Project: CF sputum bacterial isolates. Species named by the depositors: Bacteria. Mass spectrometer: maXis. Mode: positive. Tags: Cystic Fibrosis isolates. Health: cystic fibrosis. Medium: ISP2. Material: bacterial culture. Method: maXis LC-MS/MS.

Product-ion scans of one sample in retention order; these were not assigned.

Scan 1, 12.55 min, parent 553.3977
- +++ (> 30 %): 313.2357 / 551.7398 / 550.7366 / 314.2354
- ++ (10–30 %): 219.9662 / 226.9859 / 214.9983 / 263.2433 / 354.2734 / 191.1613 / 177.1310 / 521.3143 / 109.1123 / 189.1802 / 288.3347 / 312.2351 / 266.0070 / 199.1245

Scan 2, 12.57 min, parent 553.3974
- +++ (> 30 %): 550.7089 / 313.2288 / 551.7159 / 314.2289 / 133.0987 / 287.0669
- ++ (10–30 %): 485.0622 / 311.3379 / 288.2424 / 158.9868 / 214.9945 / 167.1102 / 383.2341 / 123.0925 / 530.2861 / 207.0175 / 550.4001 / 551.4413

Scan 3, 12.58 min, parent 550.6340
- +++ (> 30 %): 313.2252 / 288.2368 / 133.0987 / 548.3295 / 463.8185 / 296.9164 / 329.3006 / 417.0744 / 438.3055 / 435.2990 / 250.7553 / 198.0052 / 236.9608 / 373.3120 / 548.5345 / 263.2393 / 267.0755 / 547.5470

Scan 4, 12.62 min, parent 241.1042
- +++ (> 30 %): 224.1616 / 223.1599 / 239.1908 / 210.1407 / 213.1658 / 157.1275 / 211.1557 / 123.0820 / 197.1434 / 225.1621 / 182.1211 / 177.0654 / 174.0888 / 201.1685 / 185.1464 / 170.0873 / 193.1062 / 226.1796

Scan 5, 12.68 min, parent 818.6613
- +++ (> 30 %): 184.1291 / 599.0963 / 285.2338 / 187.1373 / 167.1077 / 815.9205 / 135.0407 / 286.2639 / 641.6747 / 133.1236 / 334.3044 / 402.0795 / 171.1916 / 564.4045 / 260.2543 / 255.3086 / 748.7485 / 816.8837

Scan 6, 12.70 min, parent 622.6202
- +++ (> 30 %): 109.1332 / 311.3893 / 179.1842 / 553.5893 / 273.0124 / 159.0093 / 375.1176 / 620.5125 / 264.0629 / 217.1479 / 227.0254 / 310.9984 / 430.0768 / 130.0188 / 283.3504 / 368.1857 / 554.6074 / 223.1325

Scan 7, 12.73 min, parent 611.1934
- +++ (> 30 %): 357.1772 / 355.1795 / 239.1681 / 285.0922 / 299.1578 / 356.1837 / 283.3560 / 127.0089 / 240.2297 / 415.1787 / 221.1475 / 280.7960 / 167.1115 / 258.0100 / 116.1159 / 302.9195 / 298.1796 / 222.1488

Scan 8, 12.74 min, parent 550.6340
- +++ (> 30 %): 313.2787 / 149.1023 / 107.0759
- ++ (10–30 %): 111.1128 / 189.1507 / 298.1873 / 291.3138 / 432.9203 / 121.1007 / 298.9576 / 211.9364 / 140.9611 / 177.1574 / 406.3342 / 355.1815 / 130.0232 / 288.2795 / 548.6481

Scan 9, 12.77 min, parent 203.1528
- +++ (> 30 %): 185.1615 / 173.1586 / 158.1426 / 159.1345 / 172.1610 / 144.1261 / 187.1568
- ++ (10–30 %): 145.1201 / 142.1074 / 174.1645 / 119.0079 / 121.1230 / 175.1112 / 186.1753 / 115.0747 / 133.1143 / 155.1093 / 160.1586

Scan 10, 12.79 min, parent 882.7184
- +++ (> 30 %): 307.1265 / 381.2162 / 325.1412 / 308.1272
- ++ (10–30 %): 383.2128 / 437.2815 / 353.2164 / 379.2687 / 164.1330 / 382.2108 / 488.0493 / 879.8563 / 453.3402 / 400.2480 / 184.0959 / 281.1523 / 283.0271 / 622.5709

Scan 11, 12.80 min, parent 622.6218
- +++ (> 30 %): 338.3967 / 311.3360 / 621.0059 / 166.1069 / 186.1551 / 313.2264 / 619.6273 / 358.3958 / 309.0358 / 111.0595 / 225.0805 / 620.5024 / 191.9357 / 157.0105 / 227.0100 / 283.3050 / 337.0600 / 513.2684

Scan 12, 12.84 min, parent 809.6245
- +++ (> 30 %): 184.1276 / 337.3784 / 307.1783 / 279.1805 / 326.1979
- ++ (10–30 %): 474.5342 / 230.2114 / 205.2088 / 228.0277 / 335.2601 / 175.1862 / 261.1558 / 337.3219 / 267.1681 / 86.9779 / 217.1663 / 519.1597 / 321.2830
